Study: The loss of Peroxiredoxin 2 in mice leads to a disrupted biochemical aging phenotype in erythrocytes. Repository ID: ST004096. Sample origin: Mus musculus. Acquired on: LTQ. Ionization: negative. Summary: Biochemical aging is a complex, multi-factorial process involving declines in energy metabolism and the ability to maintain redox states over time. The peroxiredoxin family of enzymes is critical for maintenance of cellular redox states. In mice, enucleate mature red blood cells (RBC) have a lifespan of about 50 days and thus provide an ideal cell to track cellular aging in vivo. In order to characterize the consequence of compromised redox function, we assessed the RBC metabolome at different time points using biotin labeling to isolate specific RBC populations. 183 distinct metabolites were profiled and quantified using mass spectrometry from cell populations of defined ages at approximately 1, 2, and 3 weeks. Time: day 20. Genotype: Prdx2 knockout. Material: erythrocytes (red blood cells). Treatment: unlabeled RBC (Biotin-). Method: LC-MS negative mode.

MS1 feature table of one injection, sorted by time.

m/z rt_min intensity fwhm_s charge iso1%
338.7 6.80 1.2e3 3 - -
372.8 6.81 1.7e3 7 - -
314.8 6.81 1.1e3 15 - -
258.3 6.82 1.6e3 2 - -
303.4 6.82 1.2e3 3 - -
278.2 6.82 1.1e3 4 - -
212.2 6.82 2.6e3 5 - -
261.5 6.82 1.0e3 4 - -
350.5 6.83 1.9e3 7 - -
312.5 6.83 9.8e2 2 - -
223.0 6.84 3.0e3 17 - -
288.0 6.84 1.6e3 9 - -
313.8 6.84 1.3e3 3 - -
295.4 6.85 1.3e3 6 - -
120.3 6.86 4.5e3 16 - -
314.2 6.87 1.4e3 4 - -
315.5 6.87 1.3e3 5 - -
266.3 6.87 1.1e3 7 - -
316.4 6.88 2.9e3 6 - -
285.4 6.88 1.9e3 4 - -
339.0 6.88 9.8e2 6 - -
274.9 6.89 2.1e3 14 1 30
302.4 6.89 1.3e3 8 - -
303.3 6.89 1.0e3 2 - -
431.1 6.89 9.8e2 2 - -
296.6 6.90 1.3e3 3 - -
268.5 6.94 1.1e3 8 - -
357.0 6.94 9.9e2 2 - -
212.2 6.97 3.3e3 6 - -
222.4 6.97 2.7e3 4 - -
299.2 6.97 1.5e3 5 - -
244.1 6.98 1.2e3 10 - -
111.3 7.01 2.6e3 4 - -
312.2 7.03 1.2e3 4 - -
272.7 7.04 1.3e3 6 - -
299.2 7.06 1.5e3 9 - -
378.9 7.07 1.3e3 10 - -
274.3 7.09 2.2e3 3 - -
189.2 7.10 5.0e3 14 - -
222.9 7.10 4.2e3 12 - -
